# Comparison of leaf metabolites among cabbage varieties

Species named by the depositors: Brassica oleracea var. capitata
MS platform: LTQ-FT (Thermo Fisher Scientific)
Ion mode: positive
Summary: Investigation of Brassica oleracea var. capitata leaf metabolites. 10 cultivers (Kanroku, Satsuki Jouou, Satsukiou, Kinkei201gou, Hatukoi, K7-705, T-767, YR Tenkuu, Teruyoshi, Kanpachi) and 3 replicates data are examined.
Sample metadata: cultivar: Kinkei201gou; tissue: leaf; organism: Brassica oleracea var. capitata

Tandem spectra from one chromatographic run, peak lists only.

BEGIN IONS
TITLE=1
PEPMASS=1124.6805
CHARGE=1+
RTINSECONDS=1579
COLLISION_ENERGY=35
863.594 21
994.598 59
995.582 62
1037.715 28
1038.659 44
1065.682 833
1066.627 999
1095.586 23
1096.714 31
1105.647 183
1106.630 259
END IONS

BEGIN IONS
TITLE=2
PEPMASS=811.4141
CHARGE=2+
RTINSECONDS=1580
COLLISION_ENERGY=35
308.265 22
456.216 21
665.766 56
666.538 69
680.037 470
681.005 118
722.701 109
723.451 36
727.751 40
736.636 999
737.494 186
788.140 201
788.997 58
793.175 75
794.148 49
801.956 60
994.451 36
995.526 20
1065.449 75
1066.547 51
1164.534 143
1165.586 111
1166.509 24
1221.601 52
1222.571 54
1223.529 26
END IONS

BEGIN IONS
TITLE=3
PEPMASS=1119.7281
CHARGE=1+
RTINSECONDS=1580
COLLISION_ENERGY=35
754.167 999
895.205 196
928.642 399
969.794 121
1006.570 521
1101.589 163
END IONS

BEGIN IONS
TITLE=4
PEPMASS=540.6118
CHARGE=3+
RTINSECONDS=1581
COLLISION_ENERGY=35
266.072 117
310.096 222
375.993 301
388.283 78
394.611 61
396.221 78
404.316 408
409.017 182
423.514 266
429.249 263
438.334 222
449.212 52
453.426 275
466.226 61
493.285 202
496.418 348
522.275 999
523.219 172
526.343 95
578.430 247
736.425 282
773.181 233
992.816 130
1614.513 70
END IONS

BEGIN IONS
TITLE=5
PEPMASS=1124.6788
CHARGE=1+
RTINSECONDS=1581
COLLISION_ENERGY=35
994.560 68
995.609 67
1037.636 31
1038.649 38
1065.626 733
1066.607 999
1095.668 25
1096.738 43
1105.646 186
1106.641 231
END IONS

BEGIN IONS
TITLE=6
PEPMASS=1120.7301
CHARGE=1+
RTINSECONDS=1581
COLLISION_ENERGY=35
487.302 128
555.223 64
611.602 67
651.629 109
698.338 172
713.644 119
790.015 193
796.187 251
810.913 65
812.227 32
814.026 51
830.498 92
840.244 158
862.597 110
879.385 248
890.173 57
916.922 72
964.701 42
978.550 68
982.601 120
990.432 252
991.513 332
1010.706 130
1093.677 999
1102.337 70
1103.844 65
END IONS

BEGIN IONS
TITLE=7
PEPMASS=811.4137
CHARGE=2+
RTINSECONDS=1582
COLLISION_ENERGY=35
308.206 30
666.152 162
666.942 51
680.144 613
680.977 128
722.673 117
723.437 31
727.909 64
736.343 493
736.977 999
737.986 53
788.172 181
788.919 74
793.169 64
793.994 55
801.877 73
994.349 48
995.558 24
1065.532 67
1066.473 69
1067.511 22
1164.555 138
1165.636 173
1166.583 58
1221.503 47
1222.496 76
1223.611 21
END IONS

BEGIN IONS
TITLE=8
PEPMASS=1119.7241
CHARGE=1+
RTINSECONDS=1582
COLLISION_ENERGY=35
654.560 999
757.977 443
775.008 695
990.727 286
993.454 189
END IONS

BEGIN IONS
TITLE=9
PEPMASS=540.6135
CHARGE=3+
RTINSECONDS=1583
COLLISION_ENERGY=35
163.268 165
284.994 272
287.732 999
310.283 163
325.173 98
339.268 184
341.107 232
378.083 399
400.882 258
416.554 232
427.346 290
441.319 340
469.183 155
472.015 127
482.284 162
485.130 546
497.149 513
504.482 231
512.466 594
523.543 239
566.193 117
868.538 328
END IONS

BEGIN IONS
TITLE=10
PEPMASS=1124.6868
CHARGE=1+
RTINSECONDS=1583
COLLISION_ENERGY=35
994.516 49
995.589 67
1037.740 25
1038.686 35
1065.615 719
1066.626 999
1095.573 21
1096.667 43
1105.651 165
1106.636 245
END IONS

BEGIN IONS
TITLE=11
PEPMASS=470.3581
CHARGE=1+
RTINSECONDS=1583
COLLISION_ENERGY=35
208.976 152
229.175 51
244.867 132
251.734 76
255.017 140
268.304 53
270.796 116
290.878 45
295.205 126
301.942 136
321.326 240
322.906 368
323.945 98
340.065 283
341.277 206
344.089 45
357.194 133
370.717 107
373.111 207
377.138 58
378.823 208
381.364 138
387.261 64
389.117 105
411.277 173
415.245 83
416.478 105
429.237 588
433.023 105
435.302 42
446.365 326
447.109 423
452.029 999
452.931 478
456.187 195
461.791 665
END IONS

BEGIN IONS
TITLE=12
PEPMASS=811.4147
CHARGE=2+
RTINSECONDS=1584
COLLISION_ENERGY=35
308.175 26
421.268 22
665.862 64
666.568 103
680.177 608
681.043 132
722.762 133
723.429 54
728.057 40
736.312 400
737.036 999
737.989 41
788.191 147
789.092 84
793.295 84
793.913 64
794.615 22
801.865 22
994.469 31
995.645 33
1065.405 44
1066.472 65
1067.538 22
1164.558 128
1165.537 155
1166.647 58
1221.719 56
1222.705 90
1359.316 29
END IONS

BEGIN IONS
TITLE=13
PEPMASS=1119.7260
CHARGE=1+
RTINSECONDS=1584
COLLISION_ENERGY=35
485.520 305
609.402 83
665.209 132
667.085 257
946.919 249
948.196 219
956.099 672
957.324 635
1009.898 114
1031.232 603
1041.335 494
1075.761 999
1083.252 400
1091.838 335
END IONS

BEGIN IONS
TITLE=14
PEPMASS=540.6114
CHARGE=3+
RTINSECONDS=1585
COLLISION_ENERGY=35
197.344 195
288.130 138
307.997 111
315.271 94
327.342 682
378.099 236
396.829 973
410.080 986
433.573 606
442.936 244
469.236 205
478.450 386
481.433 497
495.055 297
497.158 302
522.485 999
523.243 621
524.473 420
526.153 600
680.434 202
736.222 786
810.261 170
END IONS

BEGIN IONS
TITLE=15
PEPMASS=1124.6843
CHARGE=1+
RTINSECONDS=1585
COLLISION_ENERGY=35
863.428 27
994.570 74
995.570 67
1037.646 36
1038.739 34
1065.663 999
1066.629 995
1095.706 40
1096.690 37
1105.655 196
1106.628 273
END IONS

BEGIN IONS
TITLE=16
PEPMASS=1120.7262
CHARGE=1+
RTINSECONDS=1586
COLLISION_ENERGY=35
459.111 33
469.366 103
670.480 80
709.627 269
722.314 159
725.272 191
733.354 484
738.464 92
749.238 338
765.141 252
777.333 136
784.936 187
799.452 103
802.190 290
869.984 145
878.189 192
879.795 88
936.558 145
940.388 182
945.349 80
948.918 207
964.729 999
973.547 57
977.347 244
990.295 842
992.711 78
994.524 363
1010.752 539
1035.962 143
1077.154 108
1078.002 179
1088.927 444
1093.501 807
END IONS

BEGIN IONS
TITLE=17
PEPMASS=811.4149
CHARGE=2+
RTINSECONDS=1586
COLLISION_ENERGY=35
308.208 24
456.213 26
666.161 132
667.054 24
679.853 220
680.514 352
722.721 113
723.585 29
727.791 39
736.627 999
737.463 179
788.152 169
788.930 41
792.780 31
793.568 85
801.760 56
994.471 47
995.503 28
1065.531 66
1066.481 45
1164.564 160
1165.563 99
1166.551 39
1221.610 61
1222.637 52
1223.730 22
END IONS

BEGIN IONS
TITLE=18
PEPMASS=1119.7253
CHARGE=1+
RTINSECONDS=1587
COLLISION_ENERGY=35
682.512 86
752.666 168
809.297 128
894.525 418
910.620 237
911.562 320
920.819 63
957.204 218
972.041 218
1008.582 198
1021.391 375
1030.808 272
1065.633 143
1091.705 147
1102.460 44
1103.088 999
END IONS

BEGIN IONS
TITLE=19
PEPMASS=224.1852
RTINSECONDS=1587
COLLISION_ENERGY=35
161.072 25
182.986 86
207.095 184
208.070 999
210.012 72
END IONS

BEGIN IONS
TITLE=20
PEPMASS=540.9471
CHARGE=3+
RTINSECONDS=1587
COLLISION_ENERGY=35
227.277 24
367.045 76
421.639 38
438.997 60
471.237 31
475.440 77
476.055 23
482.712 129
491.449 112
497.241 48
503.751 23
509.903 132
511.317 77
512.340 35
514.473 76
522.580 93
523.432 73
526.015 127
531.063 25
532.699 27
566.491 57
582.559 51
679.944 132
736.626 999
737.470 48
1104.497 64
1165.603 31
1223.037 40
1290.833 30
END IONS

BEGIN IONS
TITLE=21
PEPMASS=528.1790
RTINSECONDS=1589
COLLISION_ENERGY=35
176.962 45
196.115 72
209.998 37
214.237 49
231.114 40
249.041 836
273.159 55
291.001 230
303.055 41
330.969 33
338.363 51
342.984 81
348.970 64
349.802 36
366.173 663
369.171 85
377.739 56
379.297 58
393.062 80
397.065 80
398.987 294
411.108 999
415.474 90
419.232 72
446.524 54
447.152 153
451.252 74
468.333 154
470.375 41
477.923 75
482.157 219
492.084 45
499.988 123
509.893 108
510.552 244
511.349 96
END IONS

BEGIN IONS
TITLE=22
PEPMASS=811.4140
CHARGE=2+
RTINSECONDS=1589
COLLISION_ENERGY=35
308.245 38
456.251 21
538.351 30
626.308 23
666.139 192
666.924 54
671.626 26
680.114 736
681.073 113
722.591 162
723.510 35
727.745 53
728.595 23
736.327 621
737.026 999
737.924 31
780.558 27
788.145 296
789.043 91
792.722 44
793.338 55
793.979 63
801.815 83
994.454 52
995.358 32
1065.547 92
1066.539 53
1164.526 185
1165.566 189
1166.596 40
1221.587 83
1222.563 60
1223.614 29
END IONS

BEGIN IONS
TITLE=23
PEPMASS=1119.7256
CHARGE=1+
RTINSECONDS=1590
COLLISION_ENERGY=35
585.460 243
728.155 329
731.190 736
764.112 110
925.390 221
956.734 999
973.479 875
1091.616 543
1092.600 241
END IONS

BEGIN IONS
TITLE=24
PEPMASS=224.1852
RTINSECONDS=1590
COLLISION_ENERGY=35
178.024 29
182.920 111
196.855 32
207.209 275
208.089 999
210.064 56
END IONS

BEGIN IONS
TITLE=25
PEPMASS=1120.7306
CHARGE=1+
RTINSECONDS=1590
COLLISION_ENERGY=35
563.780 162
665.753 463
686.526 98
692.249 135
738.733 129
739.767 97
742.795 75
765.496 465
878.216 245
890.034 870
895.290 422
923.401 775
925.612 215
932.667 68
943.916 416
953.732 513
964.720 738
970.087 355
990.046 280
994.613 112
1005.123 371
1008.008 923
1010.612 999
1021.593 527
1049.574 503
1077.659 170
1079.375 282
1093.758 613
1103.328 274
END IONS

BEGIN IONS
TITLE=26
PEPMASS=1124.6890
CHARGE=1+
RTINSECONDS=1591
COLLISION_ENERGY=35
863.445 23
864.387 20
994.489 57
995.708 69
1037.659 28
1038.705 37
1065.639 875
1066.598 999
1067.575 22
1095.626 35
1096.681 42
1105.672 208
1106.646 254
END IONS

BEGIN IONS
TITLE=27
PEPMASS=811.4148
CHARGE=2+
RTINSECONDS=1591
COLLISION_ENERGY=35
308.233 31
456.210 20
665.824 67
666.526 81
671.214 22
680.091 436
680.995 91
722.304 57
722.994 81
727.659 29
728.378 24
736.622 999
737.392 179
737.993 26
787.901 86
788.572 121
793.282 61
794.363 37
802.030 53
994.382 35
995.467 29
1065.493 73
1066.561 42
1164.546 160
1165.602 127
1166.633 35
1221.574 59
1222.600 51
END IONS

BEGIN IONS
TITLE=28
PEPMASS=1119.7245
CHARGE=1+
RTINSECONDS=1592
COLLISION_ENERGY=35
497.000 250
841.649 999
879.401 183
1055.783 67
1079.126 297
END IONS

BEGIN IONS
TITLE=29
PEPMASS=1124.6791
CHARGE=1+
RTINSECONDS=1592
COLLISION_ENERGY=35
863.449 21
864.422 22
994.594 76
995.601 75
1037.728 42
1038.671 35
1065.751 999
1066.661 803
1095.661 25
1096.583 29
1105.667 202
1106.666 259
END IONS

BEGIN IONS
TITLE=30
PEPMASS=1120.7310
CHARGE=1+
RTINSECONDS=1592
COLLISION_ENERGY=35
361.278 308
545.618 117
576.232 235
638.817 353
653.043 406
695.982 384
743.567 257
765.883 545
777.394 215
778.204 149
785.363 268
839.483 193
879.804 879
890.079 76
891.129 415
892.172 819
948.986 218
964.559 340
989.553 325
990.163 428
994.214 274
1010.786 585
1047.144 201
1084.220 377
1093.967 999
END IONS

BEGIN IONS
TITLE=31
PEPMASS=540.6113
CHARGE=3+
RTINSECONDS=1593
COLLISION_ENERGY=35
159.331 79
223.289 29
307.786 90
311.313 59
340.512 27
353.432 51
371.856 95
379.106 102
416.360 26
426.712 110
429.412 34
436.789 112
443.589 51
466.461 50
479.090 41
491.295 167
494.960 60
497.155 81
497.990 195
509.629 230
512.126 31
520.871 20
522.813 168
525.719 243
555.073 84
626.751 91
680.401 67
736.465 999
808.930 51
1037.508 31
END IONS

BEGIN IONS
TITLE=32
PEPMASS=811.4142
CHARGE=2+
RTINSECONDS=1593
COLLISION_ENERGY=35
308.246 23
666.111 112
666.917 27
680.076 412
680.978 90
722.730 91
727.636 46
736.573 999
737.552 137
787.867 93
788.591 114
793.703 69
801.713 65
994.398 30
1065.489 62
1066.508 37
1164.559 117
1165.589 97
1166.625 41
1221.547 43
1222.544 54
END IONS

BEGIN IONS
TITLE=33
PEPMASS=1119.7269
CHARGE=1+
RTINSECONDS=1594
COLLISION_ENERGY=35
447.386 529
674.195 999
867.237 579
940.777 875
942.234 699
1014.500 732
1029.418 220
1102.371 655
END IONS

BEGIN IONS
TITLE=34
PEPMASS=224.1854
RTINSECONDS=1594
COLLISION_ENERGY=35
159.020 23
161.161 30
183.067 86
190.178 43
196.007 66
196.811 43
207.111 437
208.138 999
209.186 33
210.117 76
END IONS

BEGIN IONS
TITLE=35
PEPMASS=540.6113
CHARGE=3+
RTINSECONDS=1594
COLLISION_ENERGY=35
165.816 381
177.349 252
233.415 280
302.145 98
310.098 88
327.187 417
333.085 811
353.992 380
377.595 441
399.481 361
421.133 202
433.002 130
449.483 553
454.293 162
465.030 853
479.654 651
483.277 514
487.757 763
496.681 450
509.110 234
512.241 156
522.380 999
523.615 768
599.789 290
659.715 820
736.432 886
959.377 195
END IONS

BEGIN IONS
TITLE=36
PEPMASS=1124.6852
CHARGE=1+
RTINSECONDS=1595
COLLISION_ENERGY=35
863.500 31
994.591 64
995.617 70
1037.662 26
1038.695 40
1065.615 836
1066.652 999
1067.686 22
1095.604 24
1096.646 42
1105.619 189
1106.626 252
END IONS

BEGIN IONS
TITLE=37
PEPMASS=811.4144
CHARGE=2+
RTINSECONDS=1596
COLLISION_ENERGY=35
308.306 27
439.164 23
666.121 117
666.988 36
679.865 310
680.562 260
722.626 126
723.443 22
728.110 42
736.625 999
737.501 133
788.130 205
788.946 48
792.881 22
793.624 112
802.149 41
994.479 38
995.423 24
1065.523 69
1066.520 42
1164.559 171
1165.609 92
1166.657 36
1221.558 69
1222.548 38
END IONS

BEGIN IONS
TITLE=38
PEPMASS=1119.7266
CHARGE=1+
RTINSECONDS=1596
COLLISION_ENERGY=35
451.028 260
729.167 149
790.304 276
806.286 222
874.016 65
896.525 336
925.213 408
955.428 119
989.821 144
1000.194 122
1050.917 999
1061.665 260
1092.953 83
1100.417 357
END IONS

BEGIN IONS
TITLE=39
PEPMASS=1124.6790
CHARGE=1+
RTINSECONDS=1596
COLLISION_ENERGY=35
994.558 53
995.586 68
1037.584 24
1038.637 39
1065.593 652
1066.602 999
1067.461 24
1095.614 23
1096.691 42
1105.610 155
1106.707 252
END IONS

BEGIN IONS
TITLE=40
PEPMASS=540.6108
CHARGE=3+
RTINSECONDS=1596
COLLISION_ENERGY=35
182.036 147
227.442 307
378.263 239
385.166 62
386.630 306
411.569 409
427.361 114
441.556 134
442.306 186
453.527 123
462.331 149
466.302 352
467.395 251
482.420 182
497.449 133
512.294 702
522.121 590
523.182 999
525.940 157
679.967 799
681.272 82
736.094 806
895.272 61
END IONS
